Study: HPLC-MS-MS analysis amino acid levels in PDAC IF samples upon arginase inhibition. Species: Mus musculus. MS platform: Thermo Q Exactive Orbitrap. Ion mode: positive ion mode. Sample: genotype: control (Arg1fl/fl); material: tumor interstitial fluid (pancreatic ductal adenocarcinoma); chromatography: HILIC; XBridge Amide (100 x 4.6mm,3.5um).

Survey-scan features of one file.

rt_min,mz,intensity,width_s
3.95,435.294,2.9e4,9
3.95,413.279,2.9e4,9
3.97,90.091,2.4e5,21
3.97,125.000,5.3e4,12
3.97,283.154,4.3e4,17
4.00,146.117,6.5e4,18
4.00,402.393,5.9e4,11
4.00,421.295,4.9e4,12
4.00,434.779,2.8e4,9
4.02,264.180,1.4e5,19
4.02,229.143,1.3e5,22
4.02,465.321,9.7e4,11
4.02,487.334,9.6e4,11
4.02,443.308,8.3e4,11
4.02,255.065,6.4e4,13
4.02,153.135,3.5e4,15
4.02,463.230,2.8e4,14
4.02,444.280,2.7e4,13
4.05,330.336,6.1e5,9
4.05,326.378,5.1e5,8
4.05,419.169,4.1e5,11
4.05,212.201,3.5e5,12
4.05,436.196,2.6e5,9
4.05,401.159,1.2e5,9
4.05,251.185,1.1e5,12
4.05,283.117,9.9e4,9
4.05,113.096,5.3e4,21
4.05,296.206,4.4e4,9
4.05,315.275,3.9e4,9
4.05,298.165,3.7e4,12
4.05,257.222,3.6e4,8
4.05,240.196,3.4e4,11
4.05,127.112,3.2e4,19
4.05,215.127,3.0e4,13
4.05,223.108,2.9e4,6
4.05,285.075,2.8e4,8
4.05,290.232,2.6e4,8
4.05,324.201,2.6e4,11
4.08,466.175,3.4e5,9
4.08,205.064,1.5e5,12
4.08,414.287,1.2e5,12
4.08,457.125,9.9e4,12
4.08,263.200,9.1e4,10
4.08,384.258,5.6e4,12
4.08,449.214,4.5e4,12
4.08,319.094,4.5e4,9
4.08,441.151,4.3e4,9
4.08,340.232,4.1e4,10
4.08,273.167,3.6e4,12
4.08,392.274,3.3e4,8
4.08,81.047,3.1e4,18
4.08,316.259,3.0e4,9
4.10,269.135,9.3e4,19
4.10,428.285,6.3e4,15
4.10,493.240,4.5e4,9
4.10,361.162,2.6e4,6
4.10,276.217,2.6e4,8
4.12,313.321,6.3e5,7
4.12,316.321,4.0e5,10
4.12,144.982,3.5e5,22
4.12,458.313,1.8e5,12
4.12,436.300,1.7e5,12
4.12,480.327,1.6e5,12
4.12,285.110,1.6e5,15
4.12,488.342,1.3e5,10
4.12,368.424,8.9e4,7
4.12,201.123,7.6e4,12
4.12,303.133,7.3e4,9
4.12,444.316,7.2e4,13
4.12,472.311,6.8e4,13
4.12,465.245,6.0e4,9
4.12,259.176,5.8e4,9
4.12,360.060,5.4e4,9
4.12,319.107,5.3e4,10
4.12,400.290,5.2e4,12
4.12,369.142,5.0e4,6
4.12,289.227,4.9e4,7
4.12,128.107,4.9e4,92
4.12,468.778,4.1e4,7
4.12,443.276,4.0e4,7
4.12,422.347,3.9e4,9
4.12,446.765,3.4e4,7
4.12,405.188,3.3e4,8
4.12,458.420,3.2e4,8
4.12,421.219,3.2e4,9
4.12,424.752,2.5e4,6
4.15,286.310,3.3e5,9
4.15,301.117,2.0e5,7
4.15,108.081,1.5e5,16
4.15,317.091,1.3e5,7
4.15,401.229,1.2e5,9
4.15,284.115,9.5e4,10
4.15,401.087,9.3e4,7
4.15,285.123,7.6e4,9
4.15,186.995,7.0e4,12
4.15,285.143,6.0e4,6
4.15,320.206,5.5e4,13
4.15,414.789,5.0e4,10
4.15,233.078,4.6e4,10
4.15,271.094,4.5e4,12
4.15,439.185,4.2e4,6
4.15,303.121,4.0e4,12
4.15,345.130,3.9e4,12
4.15,153.090,3.8e4,9
4.15,340.393,3.5e4,6
4.15,172.152,3.4e4,21
4.17,334.310,3.8e5,7
4.17,246.206,2.1e5,25
4.17,299.139,2.0e5,9
4.17,91.053,1.1e5,9
4.17,468.191,1.1e5,7
4.17,451.164,7.2e4,7
4.17,198.185,5.5e4,7
4.17,193.108,5.3e4,7
4.17,359.146,5.0e4,6
4.17,137.071,4.7e4,7
4.17,401.192,4.7e4,10
4.17,117.113,4.5e4,6
4.17,490.791,4.0e4,9
4.17,165.113,3.9e4,12
4.17,260.168,3.3e4,7
4.17,160.116,3.1e4,13
4.17,138.091,2.4e4,12
4.19,429.292,3.8e5,7
4.19,407.279,3.2e5,9
4.19,451.305,2.9e5,9
4.19,324.243,1.7e5,6
4.19,312.362,1.2e5,7
4.19,495.832,9.3e4,6
4.19,385.267,7.6e4,6
4.19,330.264,5.3e4,12
4.19,417.743,5.2e4,6
4.19,338.217,5.1e4,6
4.19,223.154,5.1e4,22
4.19,117.074,4.4e4,18
4.19,354.263,4.2e4,9
4.19,60.064,4.0e4,9
4.19,372.222,3.9e4,6
4.22,288.228,5.1e5,17
4.22,246.152,4.4e5,7
4.22,474.326,4.3e5,7
4.22,430.301,3.3e5,7
4.22,473.318,2.5e5,7
4.22,425.139,2.5e5,9
4.22,268.131,2.4e5,10
4.22,386.275,2.1e5,9
4.22,250.159,1.8e5,7
4.22,342.248,1.7e5,9
4.22,252.157,1.4e5,9
4.22,409.167,9.6e4,7
4.22,453.222,9.0e4,6
4.22,240.180,5.4e4,6
4.22,260.185,5.4e4,7
4.22,174.131,5.2e4,14
4.22,208.162,5.1e4,205
4.22,337.236,5.0e4,11
4.22,145.122,4.6e4,19
4.24,431.239,7.6e5,6
4.24,218.982,6.6e5,18
4.24,248.185,4.3e5,7
4.24,96.802,3.8e5,9
4.24,495.256,3.1e5,9
4.24,469.196,2.9e5,7
4.24,242.284,2.8e5,7
4.24,422.284,2.4e5,7
4.24,369.383,2.3e5,7
4.24,451.229,2.3e5,9
4.24,318.279,2.2e5,9
4.24,190.144,2.0e5,9
4.24,282.279,2.0e5,7
4.24,286.141,1.8e5,9
4.24,400.271,1.7e5,6
4.24,243.099,1.6e5,7
4.24,215.175,1.6e5,7
4.24,407.202,1.4e5,9
4.24,244.034,1.4e5,25
4.24,444.299,1.3e5,7
4.24,343.188,1.2e5,7
4.24,346.310,1.1e5,6
4.24,106.291,9.7e4,7
4.24,488.324,9.3e4,6
4.24,229.191,9.1e4,11
4.24,363.178,9.0e4,7
4.24,97.053,8.7e4,6
4.24,228.159,6.2e4,9
4.24,273.228,6.2e4,17
4.24,347.203,6.0e4,6
4.24,195.138,5.9e4,9
4.24,270.167,5.8e4,10
4.24,111.315,4.6e4,6
4.24,105.066,3.1e4,25
4.27,456.404,5.8e5,7
4.27,222.054,5.3e5,22
4.27,460.311,4.0e5,9
4.27,299.161,3.5e5,7
4.27,480.309,3.3e5,7
4.27,454.389,3.3e5,7
4.27,452.373,2.9e5,6
4.27,214.253,2.6e5,9
4.27,201.160,2.5e5,9
